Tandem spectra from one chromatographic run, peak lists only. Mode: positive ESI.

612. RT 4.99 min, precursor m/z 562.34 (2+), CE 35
[307.28, 4%]
[400.56, 18%]
[432.45, 10%]
[441.09, 4%]
[474.85, 9%]
[475.58, 11%]
[484.16, 4%]
[497.84, 3%]
[531.64, 21%]
[532.91, 12%]
[533.67, 100%]
[534.61, 33%]
[541.24, 3%]
[553.37, 9%]
[554.17, 11%]
[799.37, 5%]
[856.51, 15%]
[857.55, 11%]
[858.59, 4%]

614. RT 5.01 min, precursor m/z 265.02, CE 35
[224.03, 100%]
[225.02, 15%]
[241.83, 17%]

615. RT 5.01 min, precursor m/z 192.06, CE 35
[150.05, 25%]
[151.01, 100%]
[151.94, 5%]

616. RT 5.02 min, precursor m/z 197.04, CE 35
[151.02, 100%]

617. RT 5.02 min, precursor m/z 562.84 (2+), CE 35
[307.28, 5%]
[400.56, 13%]
[401.63, 3%]
[432.26, 6%]
[433.05, 6%]
[441.17, 5%]
[475.23, 13%]
[531.44, 11%]
[532.15, 11%]
[533.63, 100%]
[534.63, 24%]
[553.65, 11%]
[554.39, 3%]
[799.44, 5%]
[800.49, 4%]
[856.48, 11%]
[857.50, 8%]
[858.56, 4%]

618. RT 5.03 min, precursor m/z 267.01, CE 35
[224.10, 9%]
[225.00, 97%]
[225.96, 100%]
[226.98, 11%]
[242.23, 6%]
[242.97, 17%]
[243.85, 16%]

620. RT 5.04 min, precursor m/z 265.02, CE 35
[223.97, 100%]
[225.05, 16%]
[241.79, 16%]
[242.86, 3%]

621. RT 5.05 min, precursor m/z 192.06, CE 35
[150.05, 30%]
[151.02, 100%]
[152.05, 9%]

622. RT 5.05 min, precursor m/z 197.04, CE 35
[150.98, 100%]

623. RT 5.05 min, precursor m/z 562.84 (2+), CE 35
[307.28, 5%]
[400.61, 16%]
[401.57, 5%]
[432.29, 9%]
[433.12, 6%]
[441.06, 5%]
[442.00, 5%]
[475.15, 14%]
[475.97, 6%]
[524.96, 3%]
[531.47, 18%]
[532.10, 13%]
[533.62, 100%]
[534.52, 34%]
[535.46, 6%]
[553.63, 13%]
[554.67, 5%]
[799.28, 4%]
[856.45, 16%]
[857.51, 9%]
[858.51, 3%]
[896.63, 5%]

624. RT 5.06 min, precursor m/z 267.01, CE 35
[224.22, 12%]
[225.08, 100%]
[226.02, 99%]
[227.09, 10%]
[242.89, 17%]
[243.88, 18%]

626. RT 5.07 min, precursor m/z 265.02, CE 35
[223.96, 100%]
[225.04, 18%]
[241.77, 17%]
[242.77, 3%]

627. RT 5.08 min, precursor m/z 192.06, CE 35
[150.08, 38%]
[151.06, 100%]
[152.00, 11%]

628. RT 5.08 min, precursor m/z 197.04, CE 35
[151.01, 100%]

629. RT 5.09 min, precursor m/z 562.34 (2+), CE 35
[210.15, 3%]
[307.30, 5%]
[400.54, 17%]
[401.51, 3%]
[432.32, 4%]
[432.92, 6%]
[441.06, 4%]
[441.94, 6%]
[474.84, 11%]
[475.63, 11%]
[483.74, 4%]
[497.81, 4%]
[531.66, 26%]
[532.57, 8%]
[533.63, 100%]
[534.57, 33%]
[553.65, 15%]
[799.41, 6%]
[800.52, 3%]
[856.53, 14%]
[857.54, 10%]
[858.49, 4%]

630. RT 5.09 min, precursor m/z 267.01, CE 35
[224.14, 12%]
[225.00, 100%]
[225.97, 98%]
[227.06, 9%]
[242.20, 4%]
[242.94, 17%]
[243.84, 18%]

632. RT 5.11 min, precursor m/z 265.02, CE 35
[223.95, 100%]
[224.96, 16%]
[241.79, 18%]
[242.86, 3%]

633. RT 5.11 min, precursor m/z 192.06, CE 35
[150.01, 53%]
[151.04, 100%]
[152.02, 20%]

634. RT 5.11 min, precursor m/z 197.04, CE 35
[151.00, 100%]

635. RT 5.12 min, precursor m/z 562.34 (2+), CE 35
[210.18, 3%]
[307.28, 5%]
[400.39, 10%]
[401.16, 7%]
[432.24, 6%]
[433.08, 6%]
[441.21, 6%]
[442.10, 4%]
[475.03, 15%]
[476.12, 6%]
[483.68, 4%]
[484.66, 4%]
[531.71, 21%]
[532.73, 9%]
[533.66, 100%]
[534.63, 29%]
[553.64, 19%]
[799.43, 4%]
[800.43, 4%]
[856.54, 15%]
[857.59, 7%]
[858.59, 5%]

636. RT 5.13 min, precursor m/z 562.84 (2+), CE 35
[210.15, 3%]
[307.36, 5%]
[343.60, 3%]
[400.55, 17%]
[401.51, 4%]
[432.48, 10%]
[433.66, 3%]
[474.86, 12%]
[475.67, 11%]
[531.71, 20%]
[532.57, 8%]
[533.65, 100%]
[534.63, 29%]
[535.54, 3%]
[540.68, 3%]
[553.27, 9%]
[554.03, 12%]
[799.51, 6%]
[856.50, 15%]
[857.51, 7%]
[858.52, 5%]
[994.57, 3%]

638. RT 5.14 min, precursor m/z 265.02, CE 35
[223.96, 100%]
[225.03, 16%]
[241.79, 16%]
[242.86, 3%]

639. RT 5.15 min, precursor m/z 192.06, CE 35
[150.08, 57%]
[151.05, 100%]
[151.98, 27%]

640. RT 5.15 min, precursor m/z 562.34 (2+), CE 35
[210.16, 3%]
[307.33, 4%]
[400.52, 16%]
[401.37, 3%]
[432.49, 11%]
[441.53, 4%]
[474.82, 11%]
[475.64, 10%]
[484.06, 5%]
[498.63, 4%]
[531.67, 14%]
[532.58, 5%]
[533.63, 100%]
[534.52, 31%]
[540.64, 3%]
[553.66, 16%]
[799.36, 5%]
[800.53, 4%]
[856.49, 15%]
[857.49, 9%]
[858.48, 4%]
[896.65, 3%]

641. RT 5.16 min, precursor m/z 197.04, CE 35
[151.07, 100%]

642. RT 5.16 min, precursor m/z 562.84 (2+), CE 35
[210.29, 5%]
[307.32, 9%]
[400.50, 23%]
[401.38, 6%]
[432.49, 11%]
[433.47, 5%]
[441.23, 5%]
[442.07, 4%]
[475.12, 19%]
[476.16, 8%]
[497.82, 4%]
[531.66, 27%]
[533.32, 100%]
[534.11, 98%]
[534.93, 15%]
[553.66, 20%]
[554.61, 5%]
[799.42, 7%]
[800.49, 6%]
[856.46, 19%]
[857.52, 10%]
[858.59, 6%]

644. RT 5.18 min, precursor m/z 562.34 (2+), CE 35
[307.27, 4%]
[343.52, 4%]
[400.59, 13%]
[401.61, 3%]
[432.29, 4%]
[432.99, 5%]
[441.00, 3%]
[475.13, 16%]
[476.09, 4%]
[483.76, 5%]
[498.10, 3%]
[531.39, 14%]
[532.16, 11%]
[533.62, 100%]
[534.60, 23%]
[540.61, 5%]
[553.66, 10%]
[554.45, 4%]
[799.33, 6%]
[856.48, 12%]
[857.51, 10%]
[858.61, 5%]

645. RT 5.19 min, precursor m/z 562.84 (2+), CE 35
[307.34, 7%]
[400.53, 22%]
[401.34, 6%]
[432.44, 15%]
[433.46, 4%]
[440.99, 4%]
[474.88, 13%]
[475.67, 16%]
[476.60, 4%]
[484.10, 8%]
[531.65, 31%]
[532.47, 9%]
[533.36, 84%]
[534.12, 100%]
[535.06, 14%]
[540.89, 5%]
[553.54, 18%]
[554.60, 7%]
[799.43, 8%]
[856.43, 17%]
[857.54, 13%]
[858.61, 8%]

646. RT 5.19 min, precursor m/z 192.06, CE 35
[150.01, 79%]
[151.01, 100%]
[152.04, 41%]

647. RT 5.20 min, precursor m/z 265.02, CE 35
[223.95, 100%]
[225.02, 18%]
[241.79, 19%]
[242.93, 5%]

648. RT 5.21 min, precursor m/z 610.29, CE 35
[195.19, 15%]
[236.28, 8%]
[365.28, 10%]
[366.33, 5%]
[368.24, 10%]
[395.45, 3%]
[397.22, 100%]
[398.30, 24%]
[436.23, 11%]
[448.26, 97%]
[449.29, 23%]
[450.33, 5%]
[577.33, 24%]
[578.36, 8%]
[592.37, 4%]

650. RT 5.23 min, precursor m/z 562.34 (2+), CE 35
[307.26, 4%]
[400.53, 16%]
[401.46, 3%]
[432.54, 8%]
[441.34, 5%]
[474.84, 8%]
[475.61, 12%]
[476.55, 3%]
[483.81, 3%]
[498.18, 4%]
[531.69, 19%]
[533.64, 100%]
[534.47, 19%]
[535.09, 9%]
[553.64, 13%]
[554.61, 4%]
[799.55, 4%]
[800.67, 4%]
[856.46, 11%]
[857.61, 8%]
[858.58, 4%]

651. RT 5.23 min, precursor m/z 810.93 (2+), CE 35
[308.29, 3%]
[666.26, 28%]
[680.05, 64%]
[681.02, 17%]
[682.31, 4%]
[722.63, 14%]
[727.83, 7%]
[728.62, 3%]
[736.64, 100%]
[737.68, 25%]
[788.03, 17%]
[789.11, 6%]
[793.67, 8%]
[994.50, 6%]
[1065.74, 11%]
[1066.74, 5%]
[1164.62, 21%]
[1165.62, 15%]
[1166.58, 6%]
[1221.69, 10%]
[1222.54, 8%]

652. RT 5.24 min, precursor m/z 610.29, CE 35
[195.20, 17%]
[196.25, 3%]
[236.34, 6%]
[365.28, 11%]
[366.30, 3%]
[368.25, 8%]
[369.32, 3%]
[395.49, 3%]
[397.25, 100%]
[398.35, 25%]
[436.38, 11%]
[448.24, 93%]
[449.24, 20%]
[577.39, 23%]
[578.31, 9%]
[592.28, 4%]

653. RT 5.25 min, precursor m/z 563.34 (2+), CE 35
[210.06, 3%]
[307.25, 6%]
[343.56, 4%]
[400.26, 10%]
[400.89, 8%]
[401.54, 4%]
[432.23, 3%]
[440.99, 3%]
[475.11, 11%]
[498.17, 3%]
[531.77, 18%]
[532.69, 11%]
[533.62, 100%]
[534.55, 33%]
[535.55, 4%]
[553.67, 27%]
[554.65, 5%]
[799.45, 5%]
[856.58, 15%]
[857.55, 9%]
[858.45, 4%]
[896.54, 4%]

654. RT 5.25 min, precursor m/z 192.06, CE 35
[147.20, 3%]
[149.99, 100%]
[150.98, 75%]
[151.95, 49%]
[156.59, 4%]
[170.17, 8%]
[171.11, 8%]
[172.15, 7%]
[173.08, 11%]
[182.27, 3%]

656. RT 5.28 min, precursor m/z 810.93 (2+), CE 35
[665.97, 17%]
[666.85, 4%]
[671.27, 3%]
[680.12, 55%]
[680.94, 8%]
[681.66, 3%]
[722.74, 15%]
[727.78, 4%]
[736.67, 100%]
[737.63, 13%]
[787.79, 10%]
[788.58, 7%]
[793.08, 7%]
[794.14, 4%]
[994.64, 4%]
[1065.58, 8%]
[1164.67, 19%]
[1165.64, 15%]
[1166.72, 4%]
[1221.69, 7%]
[1222.66, 5%]

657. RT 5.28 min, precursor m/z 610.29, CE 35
[195.12, 15%]
[236.22, 8%]
[365.40, 11%]
[366.38, 5%]
[368.23, 9%]
[395.39, 4%]
[396.52, 9%]
[397.33, 93%]
[398.36, 26%]
[436.25, 12%]
[448.30, 100%]
[449.28, 25%]
[450.34, 3%]
[577.31, 22%]
[578.40, 10%]
[592.35, 4%]

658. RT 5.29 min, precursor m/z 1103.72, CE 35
[339.11, 4%]
[485.40, 15%]
[486.40, 11%]
[504.38, 5%]
[536.32, 4%]
[607.25, 11%]
[632.30, 5%]
[647.34, 18%]
[648.34, 10%]
[665.31, 100%]
[666.40, 43%]
[667.42, 5%]
[746.40, 4%]
[834.29, 4%]
[891.71, 7%]
[892.47, 13%]
[893.51, 7%]
[1043.47, 34%]
[1044.47, 20%]
[1045.52, 10%]
[1083.63, 20%]
[1084.64, 13%]

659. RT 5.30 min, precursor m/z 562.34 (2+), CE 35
[210.26, 6%]
[307.41, 6%]
[400.32, 15%]
[400.97, 12%]
[432.51, 20%]
[433.40, 7%]
[440.95, 4%]
[475.15, 23%]
[476.03, 9%]
[498.02, 7%]
[531.68, 25%]
[533.37, 100%]
[534.18, 70%]
[535.04, 10%]
[540.40, 4%]
[553.71, 20%]
[799.39, 5%]
[801.84, 4%]
[856.55, 23%]
[857.59, 14%]
[858.76, 4%]
[897.49, 4%]

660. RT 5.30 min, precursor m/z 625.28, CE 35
[195.11, 4%]
[381.38, 9%]
[382.40, 3%]
[395.27, 19%]
[411.41, 10%]
[412.71, 5%]
[413.41, 59%]
[414.32, 14%]
[448.19, 4%]
[526.71, 3%]
[577.28, 3%]
[583.75, 3%]
[591.21, 5%]
[593.35, 12%]
[594.13, 7%]
[594.92, 4%]
[607.29, 100%]
[608.37, 40%]

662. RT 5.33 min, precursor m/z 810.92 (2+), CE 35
[666.07, 16%]
[667.10, 7%]
[680.13, 54%]
[681.10, 12%]
[722.66, 19%]
[727.70, 5%]
[736.69, 100%]
[737.66, 14%]
[787.98, 12%]
[788.78, 6%]
[793.65, 9%]
[1065.48, 7%]
[1066.68, 5%]
[1164.55, 19%]
[1165.56, 10%]
[1221.62, 8%]
[1222.57, 5%]

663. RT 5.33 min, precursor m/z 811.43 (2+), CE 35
[666.02, 14%]
[667.11, 4%]
[679.80, 36%]
[680.51, 46%]
[681.49, 5%]
[722.59, 15%]
[728.01, 6%]
[736.64, 100%]
[737.61, 28%]
[787.90, 6%]
[788.72, 10%]
[792.92, 5%]
[793.66, 9%]
[994.64, 5%]
[1065.52, 9%]
[1066.65, 7%]
[1164.56, 21%]
[1165.56, 14%]
[1166.41, 5%]
[1221.57, 8%]
[1222.63, 6%]

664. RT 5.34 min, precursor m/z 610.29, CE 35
[195.20, 15%]
[236.29, 7%]
[365.40, 10%]
[366.31, 3%]
[368.37, 7%]
[395.24, 5%]
[396.41, 6%]
[397.28, 100%]
[398.29, 18%]
[399.42, 3%]
[436.24, 11%]
[448.25, 87%]
[449.23, 23%]
[577.37, 22%]
[578.44, 7%]
[592.29, 4%]

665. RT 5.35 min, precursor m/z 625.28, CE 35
[264.26, 4%]
[304.10, 4%]
[381.37, 9%]
[395.38, 22%]
[411.26, 10%]
[413.25, 56%]
[414.33, 19%]
[527.13, 5%]
[528.28, 3%]
[534.48, 4%]
[576.43, 4%]
[593.42, 16%]
[594.21, 7%]
[607.33, 100%]
[608.43, 34%]

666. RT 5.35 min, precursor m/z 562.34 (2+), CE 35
[307.31, 4%]
[343.46, 4%]
[370.90, 6%]
[400.56, 10%]
[432.56, 11%]
[474.95, 12%]
[476.12, 7%]
[484.10, 4%]
[531.63, 17%]
[532.67, 7%]
[533.62, 100%]
[534.41, 27%]
[535.02, 9%]
[553.50, 5%]
[554.17, 19%]
[799.58, 4%]
[800.51, 4%]
[856.51, 14%]
[857.49, 7%]
[858.65, 6%]
[896.45, 4%]
[897.81, 4%]

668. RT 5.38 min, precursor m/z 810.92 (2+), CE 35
[308.36, 4%]
[665.84, 8%]
[666.57, 10%]
[679.84, 29%]
[680.50, 37%]
[681.46, 3%]
[722.66, 19%]
[723.63, 4%]
[727.80, 6%]
[736.60, 100%]
[737.57, 19%]
[788.12, 17%]
[788.89, 5%]
[793.05, 4%]
[793.84, 5%]
[994.44, 4%]
[1065.58, 10%]
[1164.57, 18%]
[1165.59, 13%]
[1166.61, 4%]
[1221.57, 8%]
[1222.61, 6%]

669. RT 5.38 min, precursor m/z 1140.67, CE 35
[1010.59, 4%]
[1081.67, 100%]
[1082.65, 54%]
[1083.61, 25%]
[1084.69, 4%]
[1121.66, 39%]
[1122.71, 23%]
[1123.74, 10%]

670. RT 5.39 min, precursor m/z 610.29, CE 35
[195.09, 16%]
[236.24, 8%]
[365.28, 12%]
[366.26, 5%]
[368.25, 12%]
[369.33, 3%]
[395.26, 4%]
[396.47, 10%]
[397.34, 100%]
[398.30, 25%]
[434.20, 5%]
[436.16, 16%]
[448.29, 92%]
[449.37, 22%]
[577.25, 25%]
[578.26, 8%]
[592.29, 3%]

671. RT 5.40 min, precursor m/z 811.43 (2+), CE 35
[666.19, 32%]
[671.44, 4%]
[680.05, 76%]
[681.06, 21%]
[722.63, 24%]
[723.74, 4%]
[728.09, 13%]
[736.37, 100%]
[737.00, 81%]
[737.77, 31%]
[788.12, 27%]
[789.11, 5%]
[792.77, 5%]
[793.69, 7%]
[994.55, 5%]
[1065.62, 16%]
[1066.53, 10%]
[1164.56, 27%]
[1165.65, 17%]
[1221.64, 14%]
[1222.59, 9%]
[1223.54, 4%]

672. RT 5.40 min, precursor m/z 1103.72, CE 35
[339.33, 5%]
[485.34, 18%]
[486.34, 12%]
[536.29, 11%]
[598.71, 6%]
[607.35, 11%]
[647.36, 9%]
[648.29, 5%]
[665.36, 100%]
[666.38, 47%]
[728.53, 5%]
[834.42, 4%]
[876.39, 9%]
[891.41, 5%]
[892.37, 8%]
[893.69, 4%]
[1043.31, 25%]
[1044.58, 21%]
[1045.43, 8%]
[1083.75, 28%]
[1084.75, 13%]
[1085.98, 9%]

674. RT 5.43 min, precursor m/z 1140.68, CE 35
[1010.61, 4%]
[1053.63, 5%]
[1081.67, 100%]
[1082.71, 55%]
[1083.68, 21%]
[1084.65, 6%]
[1121.66, 37%]
[1122.69, 20%]
[1123.68, 9%]

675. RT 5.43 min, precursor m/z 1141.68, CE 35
[1010.62, 4%]
[1053.73, 3%]
[1081.66, 100%]
[1082.65, 64%]
[1083.67, 25%]
[1084.75, 7%]
[1121.69, 39%]
[1122.68, 24%]
[1123.73, 10%]

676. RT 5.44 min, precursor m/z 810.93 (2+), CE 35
[665.80, 8%]
[666.63, 7%]
[679.88, 32%]
[680.55, 34%]
[681.73, 4%]
[722.70, 14%]
[723.60, 5%]
[727.72, 5%]
[728.72, 5%]
[736.67, 100%]
[737.58, 15%]
[787.86, 8%]
[788.64, 10%]
[793.97, 5%]
[994.52, 4%]
[1065.54, 9%]
[1066.57, 5%]
[1164.62, 20%]
[1165.52, 14%]
[1166.67, 5%]
[1221.72, 10%]
[1222.58, 6%]

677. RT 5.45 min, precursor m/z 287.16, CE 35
[101.00, 6%]
[111.06, 6%]
[123.04, 23%]
[124.22, 10%]
[125.23, 10%]
[154.95, 5%]
[175.10, 23%]
[187.22, 22%]
[197.86, 6%]
[201.56, 28%]
[203.03, 10%]
[212.99, 100%]
[213.91, 9%]
[224.23, 7%]
[227.04, 16%]
[228.17, 16%]
[239.90, 18%]
[240.90, 9%]
[242.07, 16%]
[244.13, 6%]
[244.86, 26%]
[246.90, 5%]

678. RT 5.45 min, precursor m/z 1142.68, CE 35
[1011.63, 5%]
[1054.60, 3%]
[1081.93, 12%]
[1082.70, 100%]
[1083.67, 47%]
[1084.68, 17%]
[1122.62, 42%]
[1123.70, 20%]
[1124.71, 8%]

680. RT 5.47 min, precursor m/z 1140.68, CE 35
[1010.62, 4%]
[1053.67, 4%]
[1081.70, 100%]
[1082.68, 54%]
[1083.68, 22%]
[1084.75, 6%]
[1121.67, 35%]
[1122.67, 22%]
[1123.70, 7%]

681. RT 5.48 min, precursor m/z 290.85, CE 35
[206.87, 100%]

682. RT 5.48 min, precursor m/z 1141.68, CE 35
[1010.62, 5%]
[1054.59, 3%]
[1081.13, 6%]
[1081.73, 100%]
[1082.70, 67%]
[1083.68, 30%]
[1084.66, 8%]
[1111.61, 4%]
[1121.70, 41%]
[1122.68, 23%]
[1123.69, 14%]
[1124.76, 3%]

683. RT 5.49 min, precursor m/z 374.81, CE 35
[290.73, 100%]
[308.01, 40%]
[314.99, 4%]

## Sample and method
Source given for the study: Glycine max
MS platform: LTQ-FT (Thermo Fisher Scientific)
Sample: organism: Glycine max; tissue: green seed; cultivar: Koitozairai
Data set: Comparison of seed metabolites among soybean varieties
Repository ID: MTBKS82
